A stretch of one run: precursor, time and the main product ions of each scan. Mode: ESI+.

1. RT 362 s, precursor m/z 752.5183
118.080 5
119.085 3
133.084 4
135.089 3
147.079 3
177.124 3
233.190 8
237.152 3
252.044 3
321.236 2
353.212 3
364.190 4
365.133 5
457.250 2
484.734 3
515.243 3
551.292 2
569.331 3
735.488 9
736.498 4
749.394 2
752.515 100

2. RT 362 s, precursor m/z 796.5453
121.061 9
135.076 5
135.117 8
137.132 5
141.086 4
143.083 4
147.078 6
209.118 4
227.139 4
233.190 10
255.159 5
279.157 5
292.165 4
307.155 7
361.988 4
448.240 6
453.237 6
465.286 4
504.308 5
779.508 12
781.429 6
796.542 100

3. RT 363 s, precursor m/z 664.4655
105.031 9
105.070 4
121.061 4
163.074 5
195.140 4
233.189 7
278.221 5
309.186 4
364.116 4
365.134 32
366.137 9
367.145 5
385.121 6
535.312 5
629.393 5
631.453 4
647.432 20
648.441 9
649.438 4
661.369 4
662.426 4
664.460 100

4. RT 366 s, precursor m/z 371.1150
105.033 75
106.035 10
125.065 4
163.074 100
164.077 15
181.017 5
190.998 11
228.994 6
253.011 5
271.023 5
310.091 5
317.010 4
353.267 8
354.262 4
357.174 6
369.110 7
369.144 6
371.114 51

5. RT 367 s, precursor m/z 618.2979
105.032 10
123.042 6
153.091 10
160.088 6
163.073 11
177.088 12
178.090 6
208.139 6
215.029 8
257.084 6
304.721 5
317.132 10
353.714 6
372.239 6
382.660 5
438.353 9
448.240 9
449.226 7
562.387 6
581.351 7
616.363 5
618.295 100

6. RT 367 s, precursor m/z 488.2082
105.033 17
163.075 8
177.090 11
226.086 8
257.067 16
273.168 5
275.078 20
293.087 4
317.132 100
318.137 10
338.041 9
385.116 7
457.176 13
458.176 7
471.310 5
485.362 5
486.345 5

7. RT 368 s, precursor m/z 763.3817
163.073 7
221.051 10
239.055 4
321.140 5
365.133 11
377.107 5
421.231 100
422.232 24
423.234 4
427.107 5

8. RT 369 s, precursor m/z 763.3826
105.035 9
112.995 7
146.982 8
163.073 9
179.003 8
197.007 6
219.099 7
250.091 6
286.050 6
347.234 8
362.132 6
414.191 7
419.060 7
421.232 100
422.235 20
423.181 9
425.183 6
435.093 15
437.083 20
589.757 6
593.781 6
761.493 8

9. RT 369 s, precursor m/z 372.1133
105.033 96
106.037 15
140.982 6
150.985 7
163.073 100
163.109 6
164.077 15
165.076 6
166.997 6
170.995 7
199.096 6
205.153 6
240.014 6
289.195 6
300.126 6
309.095 17
311.089 6
321.048 7
354.333 13
355.343 6
370.112 72
372.112 32

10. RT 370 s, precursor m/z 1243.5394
161.094 8
171.110 6
207.114 7
381.258 10
424.259 6
441.278 11
501.297 8
561.328 9
562.321 6
823.398 9
824.400 7
884.414 8
1003.448 7
1004.456 10
1063.465 18
1065.464 9
1123.492 12
1124.502 11
1183.498 15
1184.515 21
1185.512 7
1243.540 100

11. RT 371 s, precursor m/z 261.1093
101.058 8
109.061 8
113.060 7
119.083 8
121.101 8
123.117 8
131.082 7
133.104 6
137.137 7
147.120 9
149.098 6
149.132 6
151.115 7
161.135 8
163.147 8
176.128 10
183.104 6
201.045 7
207.097 8
219.217 5
226.147 7
261.107 100

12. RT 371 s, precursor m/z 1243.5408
117.068 17
197.133 11
381.258 11
441.277 13
501.302 13
622.344 11
824.391 17
883.408 17
884.417 13
943.433 12
1003.464 30
1004.457 11
1063.457 11
1064.471 12
1123.483 46
1124.495 26
1183.503 34
1184.502 25
1185.532 13
1238.587 13
1239.560 20
1243.530 100

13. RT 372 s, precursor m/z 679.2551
337.102 39
337.204 7
338.107 12
365.135 100
366.139 29
367.139 6

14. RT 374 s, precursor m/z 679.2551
337.103 45
338.107 8
365.135 100
366.139 26

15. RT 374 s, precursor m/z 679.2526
337.103 50
338.107 9
365.135 100
366.136 33
367.137 6
677.413 4

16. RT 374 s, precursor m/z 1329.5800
143.085 10
171.121 10
386.215 10
407.264 9
467.296 8
527.326 8
849.411 11
970.460 8
1029.465 10
1030.463 10
1089.495 19
1149.510 12
1150.516 20
1151.501 10
1209.537 46
1210.534 14
1211.517 11
1269.543 42
1270.557 18
1271.553 21
1325.611 13
1329.573 100

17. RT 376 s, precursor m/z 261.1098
93.068 5
105.072 5
109.103 5
119.020 6
124.988 5
128.061 4
148.121 5
149.091 5
161.128 5
163.112 5
179.176 6
180.183 5
208.128 5
209.153 5
219.208 4
225.135 5
245.228 9
259.097 4
261.109 100

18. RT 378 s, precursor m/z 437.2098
107.050 6
107.085 5
171.112 8
183.023 6
204.978 8
240.997 7
241.212 8
243.125 6
253.074 7
261.043 13
262.043 7
271.083 8
279.050 22
279.100 8
297.061 21
307.136 17
315.064 8
409.179 6
419.327 6
421.359 7
435.170 7
437.207 100

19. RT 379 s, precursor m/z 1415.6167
193.104 5
247.147 6
411.228 5
433.289 5
493.315 7
733.400 6
1056.465 6
1115.491 8
1175.509 5
1235.543 6
1236.557 9
1295.567 18
1296.579 13
1297.578 8
1298.579 7
1355.578 28
1356.583 24
1357.597 7
1411.662 9
1412.661 10
1413.590 7
1415.610 100

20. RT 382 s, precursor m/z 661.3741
131.083 10
132.841 11
134.109 10
155.144 9
208.177 9
212.177 10
221.135 23
255.178 10
266.191 11
319.215 11
332.218 10
341.185 10
356.051 12
365.135 100
366.134 15
469.236 13
638.604 10
641.401 11
658.437 11
659.368 10
659.397 27
659.436 14

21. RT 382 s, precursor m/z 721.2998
97.102 5
158.070 4
184.069 8
213.157 4
281.138 4
285.112 4
291.199 4
337.101 4
353.209 5
365.135 100
366.140 15
367.150 4
379.150 91
380.154 24
415.237 5
718.413 4
719.386 4

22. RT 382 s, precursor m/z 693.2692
95.052 6
135.082 5
165.090 5
199.166 5
227.124 8
269.203 5
295.169 8
324.172 5
337.104 53
338.107 10
353.196 6
365.135 7
366.857 5
379.150 100
380.154 37
381.156 12
655.388 7
689.515 7
691.373 7
691.393 7
691.410 7
691.487 8

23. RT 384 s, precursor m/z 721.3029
131.073 5
133.082 13
157.094 5
161.140 5
177.089 7
201.108 8
227.126 6
273.161 5
365.135 78
366.137 31
379.148 100
380.154 24
381.150 7
397.241 6
401.219 5
511.751 5
518.801 5
577.311 6
589.993 5
681.454 7
705.477 13
706.479 5

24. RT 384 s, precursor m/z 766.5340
133.087 6
135.118 6
136.082 6
147.080 10
153.091 6
177.113 6
187.077 6
247.206 7
309.218 6
320.748 6
379.175 8
386.293 7
433.215 6
466.033 6
563.318 6
687.343 8
747.447 6
749.510 22
750.495 9
751.524 7
763.440 7
766.530 100

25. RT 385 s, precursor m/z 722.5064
121.063 9
131.082 7
136.080 5
163.076 5
177.110 10
184.071 7
227.084 8
247.207 6
265.159 6
291.230 6
308.694 5
365.134 59
366.138 13
367.142 8
379.150 95
380.149 18
381.112 6
381.150 6
477.320 5
705.477 15
719.402 10
722.504 100

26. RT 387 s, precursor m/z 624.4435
93.070 10
95.083 12
133.081 14
221.134 17
227.128 12
233.067 11
283.149 14
309.155 12
333.189 12
375.194 12
435.295 15
516.792 11
538.834 11
573.391 13
588.396 10
606.414 12
607.407 11
615.930 14
621.448 11
622.394 35
622.891 19
624.439 100

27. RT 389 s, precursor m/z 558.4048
133.086 7
144.074 7
164.076 9
171.098 9
177.107 8
261.108 24
262.113 7
319.223 10
375.200 8
508.370 7
539.387 8
549.885 17
550.390 25
550.888 10
552.361 8
552.865 8
553.359 10
554.874 9
556.345 23
556.453 7
556.863 7
558.401 100

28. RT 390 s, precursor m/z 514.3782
105.031 8
133.084 14
221.135 8
227.126 7
230.151 8
245.137 9
265.160 12
327.258 7
414.755 7
417.229 7
419.246 7
495.328 6
497.344 9
505.861 75
506.363 28
506.864 7
508.342 27
508.844 17
512.002 8
512.319 20
512.815 10
514.376 100

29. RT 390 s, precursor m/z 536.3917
133.084 9
227.124 6
227.239 8
261.115 9
263.235 7
278.222 6
279.200 8
337.172 6
376.219 6
436.764 10
521.348 7
524.354 6
527.877 30
528.378 13
529.383 6
530.353 18
531.320 7
533.354 11
533.397 8
534.338 11
534.389 6
536.389 100

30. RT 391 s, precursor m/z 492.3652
133.085 11
188.101 9
199.090 7
221.138 9
343.255 7
353.217 6
375.195 7
384.227 7
392.749 8
395.230 7
455.355 7
483.850 75
484.353 44
484.854 17
485.348 7
486.329 42
486.830 15
487.322 7
489.374 9
490.308 24
490.816 17
492.363 100

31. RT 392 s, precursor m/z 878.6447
116.065 2
133.085 3
135.107 2
151.115 1
169.126 1
255.175 3
363.173 2
460.261 1
524.310 2
621.315 2
631.550 1
636.391 2
647.979 2
664.434 2
689.291 2
759.009 2
829.530 2
861.616 7
862.616 2
876.603 2
876.658 2
878.640 100

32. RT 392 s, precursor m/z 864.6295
117.094 5
133.083 14
177.112 4
191.140 4
219.132 3
221.137 4
265.159 4
388.904 3
436.254 3
441.265 4
461.290 3
485.297 3
492.392 4
578.336 3
589.906 3
637.424 3
658.650 3
679.397 4
847.601 11
848.600 4
861.620 7
864.623 100

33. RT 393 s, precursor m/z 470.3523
133.085 16
183.203 7
221.145 11
277.098 9
283.175 9
300.739 7
342.770 10
362.218 15
370.735 17
371.234 11
373.208 15
439.828 9
451.356 15
461.834 100
462.338 51
462.834 30
464.311 48
464.814 16
468.294 8
468.387 22
468.803 8
470.349 72

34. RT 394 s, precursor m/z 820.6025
131.086 3
133.084 6
177.113 5
197.098 3
257.196 3
271.261 3
323.857 3
365.127 3
397.254 3
487.002 3
529.309 4
587.596 3
626.842 3
636.387 3
751.525 3
752.542 3
803.572 8
804.566 3
805.578 3
817.581 9
818.591 4
820.599 100

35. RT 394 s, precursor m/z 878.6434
114.988 2
127.109 2
131.073 2
133.085 4
161.117 2
163.115 2
184.065 2
283.174 2
312.074 2
475.315 2
507.913 2
596.642 2
795.550 2
821.304 2
860.517 2
861.614 3
862.613 8
875.465 2
875.513 3
876.442 3
876.612 3
878.639 100

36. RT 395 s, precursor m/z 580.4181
133.084 10
163.072 4
175.098 4
177.113 7
221.137 7
263.086 4
267.149 3
281.145 3
329.149 4
333.191 4
361.125 10
570.325 3
571.901 19
572.401 10
572.904 8
574.865 5
576.417 3
577.357 4
577.416 11
578.339 4
578.414 3
580.414 100

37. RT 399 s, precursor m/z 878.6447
97.100 1
131.087 1
133.085 2
151.071 1
177.109 1
221.135 1
239.146 1
265.160 1
309.183 2
315.286 1
485.285 1
491.390 1
497.164 1
521.363 1
781.515 1
782.535 1
795.537 1
861.613 5
862.616 2
863.625 1
875.553 1
878.641 100

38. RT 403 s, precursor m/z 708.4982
133.086 1
365.136 7
366.142 2
399.241 1
689.435 2
704.539 6
705.545 5
706.548 2
708.494 100

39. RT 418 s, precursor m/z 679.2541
106.040 5
133.084 6
208.151 4
211.108 4
227.122 4
271.193 4
311.290 5
337.102 55
338.105 26
365.134 100
366.137 36
367.141 8
368.145 8
498.386 7
661.465 6
663.461 5
677.360 4
677.424 5
677.473 7

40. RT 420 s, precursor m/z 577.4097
107.047 8
109.038 5
110.103 5
137.130 5
157.100 5
169.097 5
184.114 5
207.137 8
285.174 8
303.183 10
327.200 6
329.143 5
337.099 12
357.234 5
365.134 7
397.342 77
398.350 20
399.351 5
415.358 5
495.368 6
575.412 100
577.406 17

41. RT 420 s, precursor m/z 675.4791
133.085 12
157.083 5
163.073 14
177.111 8
188.101 7
203.179 5
227.127 6
337.104 52
343.156 5
365.133 100
366.138 9
383.722 5
431.318 5
640.448 5
659.453 5
666.974 6
667.470 6
672.424 5
672.469 5
673.418 6
673.466 5
675.477 68

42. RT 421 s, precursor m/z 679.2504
143.103 10
155.100 6
163.075 7
221.129 10
227.123 9
241.819 7
305.120 6
333.189 7
337.103 92
338.103 21
339.205 8
365.135 100
366.136 31
369.219 7
477.311 8
659.434 7
667.971 9
669.949 8
675.463 7
675.969 8
676.476 7
677.444 11

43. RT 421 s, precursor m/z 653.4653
97.065 6
103.054 6
105.033 11
113.062 6
124.079 11
127.145 6
133.083 18
177.110 11
197.223 6
285.272 7
289.156 9
337.105 89
338.106 23
339.104 7
369.226 9
595.245 6
633.475 6
644.945 14
645.448 9
651.324 6
651.425 10
653.461 100

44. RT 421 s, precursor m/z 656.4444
124.081 10
133.085 18
135.117 10
177.112 15
199.124 11
259.167 11
298.272 12
311.289 10
313.159 18
365.136 44
366.133 16
546.841 10
591.864 12
611.425 12
637.432 11
645.952 13
653.463 100
653.867 15
653.969 67
654.292 12
654.465 42
656.443 47

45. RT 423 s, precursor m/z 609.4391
102.069 6
105.032 15
121.100 4
133.083 9
155.102 5
163.074 69
164.078 8
213.160 5
221.115 13
333.189 7
369.132 6
370.133 6
377.208 4
395.365 28
396.371 11
531.385 12
532.379 8
600.925 10
601.423 20
603.400 7
607.344 4
609.436 100

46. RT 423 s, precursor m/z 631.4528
261.109 25
262.111 5
287.088 5
409.124 28
410.126 7
507.199 10
508.202 6
629.235 100
631.448 8

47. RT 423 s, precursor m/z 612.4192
124.081 6
133.087 17
134.087 7
163.075 6
177.107 5
269.229 5
325.197 6
333.191 5
337.107 5
395.365 36
396.371 14
407.300 5
457.323 6
531.388 10
532.393 6
600.927 23
601.425 10
603.400 10
609.434 100
609.938 67
610.438 42
612.416 91

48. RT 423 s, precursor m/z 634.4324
123.086 13
133.087 32
144.074 15
217.186 11
261.106 18
311.257 18
317.164 14
337.107 14
395.321 12
443.347 15
449.297 11
509.213 13
513.385 13
612.426 16
630.243 12
630.391 13
631.239 93
631.445 100
631.949 83
632.245 31
632.450 46
634.431 76

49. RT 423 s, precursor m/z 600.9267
135.117 10
148.116 10
155.097 10
178.171 10
247.069 10
261.108 27
262.107 13
265.160 11
303.144 15
327.769 10
365.132 66
366.142 15
382.243 13
578.364 11
581.381 17
593.918 10
597.439 11
598.105 10
598.489 14
598.834 17
598.893 16
600.921 100

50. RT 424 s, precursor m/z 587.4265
102.064 4
131.065 2
133.084 6
134.091 2
162.103 2
177.113 5
178.123 2
285.283 2
361.243 2
411.363 2
419.221 2
427.303 2
427.758 2
453.310 2
491.135 2
526.373 2
578.912 12
579.410 6
581.390 3
581.881 4
584.929 2
587.423 100

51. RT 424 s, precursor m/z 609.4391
102.068 10
105.033 32
163.073 100
173.129 10
221.114 40
222.120 14
267.156 11
293.202 11
296.079 11
307.176 10
366.144 12
369.132 16
395.365 73
396.365 18
411.372 11
447.389 11
531.382 12
567.353 12
600.924 14
601.898 10
607.384 11
609.433 87

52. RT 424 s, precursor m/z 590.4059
133.084 20
151.142 4
197.226 6
213.164 4
297.223 4
337.105 14
377.215 6
411.363 7
421.242 4
479.812 4
544.734 4
571.383 4
578.908 18
579.407 16
579.912 7
581.895 11
582.386 6
582.889 4
587.422 100
587.924 85
588.427 44
590.403 70

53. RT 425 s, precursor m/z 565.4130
89.061 3
131.067 4
133.087 8
134.085 4
177.112 7
261.109 3
285.278 6
289.156 3
333.189 3
377.217 3
458.784 3
516.851 4
548.886 3
556.899 26
557.395 16
557.897 6
559.375 12
559.875 3
560.367 3
562.795 3
563.400 3
565.411 100

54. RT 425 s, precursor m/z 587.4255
102.068 10
105.068 9
111.120 8
124.081 8
132.076 8
133.087 12
139.118 11
143.079 14
226.054 9
274.178 10
277.107 9
277.183 11
409.345 12
411.358 9
481.302 9
523.821 8
578.912 35
579.412 14
581.397 9
581.894 19
584.447 10
587.424 100

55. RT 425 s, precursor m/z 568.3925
133.086 24
177.109 12
221.131 5
267.157 4
285.279 6
286.285 5
365.138 5
377.207 5
399.264 4
413.276 5
459.300 4
548.392 6
556.895 27
557.398 13
557.899 20
559.376 19
559.874 10
560.374 8
565.409 76
565.910 100
566.411 35
568.388 95

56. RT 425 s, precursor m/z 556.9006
133.102 12
177.127 11
209.150 11
213.114 11
221.138 17
227.130 15
279.228 12
281.231 11
282.259 11
285.278 11
309.679 12
371.786 12
383.201 11
458.787 17
461.768 11
462.319 11
545.347 17
548.378 24
553.861 23
554.462 12
554.857 13
556.898 100

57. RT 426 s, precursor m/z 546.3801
124.077 4
133.086 10
177.112 10
178.117 4
221.137 4
285.283 7
333.185 4
337.101 5
338.100 4
377.215 7
437.775 4
439.262 5
534.883 26
535.386 44
535.883 10
537.362 27
537.863 10
538.363 4
543.396 40
543.898 69
544.399 33
546.376 100

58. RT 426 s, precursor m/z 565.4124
89.059 11
122.072 10
133.088 22
153.091 11
261.108 13
295.686 10
304.121 11
325.192 14
325.240 11
339.103 10
340.840 11
395.475 10
414.721 11
527.989 12
528.363 10
556.896 44
557.399 21
557.894 14
559.382 21
562.394 13
563.356 19
565.411 100

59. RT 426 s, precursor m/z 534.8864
177.111 10
285.277 10
295.691 12
299.142 8
337.113 8
340.213 8
349.775 8
362.227 8
364.702 8
368.192 9
413.281 8
428.258 17
436.773 23
452.399 9
496.362 8
519.319 8
521.045 9
526.367 8
532.359 15
532.863 11
533.354 17
534.881 100

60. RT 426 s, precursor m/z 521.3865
124.078 4
133.085 14
141.159 3
155.102 3
177.108 5
254.138 3
333.187 4
339.718 4
349.772 4
377.212 5
406.241 5
414.764 5
507.491 3
512.872 64
513.373 38
513.872 20
514.377 3
515.346 22
515.851 6
516.351 3
518.388 3
521.382 100

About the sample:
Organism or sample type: Homo sapiens
Mass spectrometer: maXis
Material: skin swab
Title: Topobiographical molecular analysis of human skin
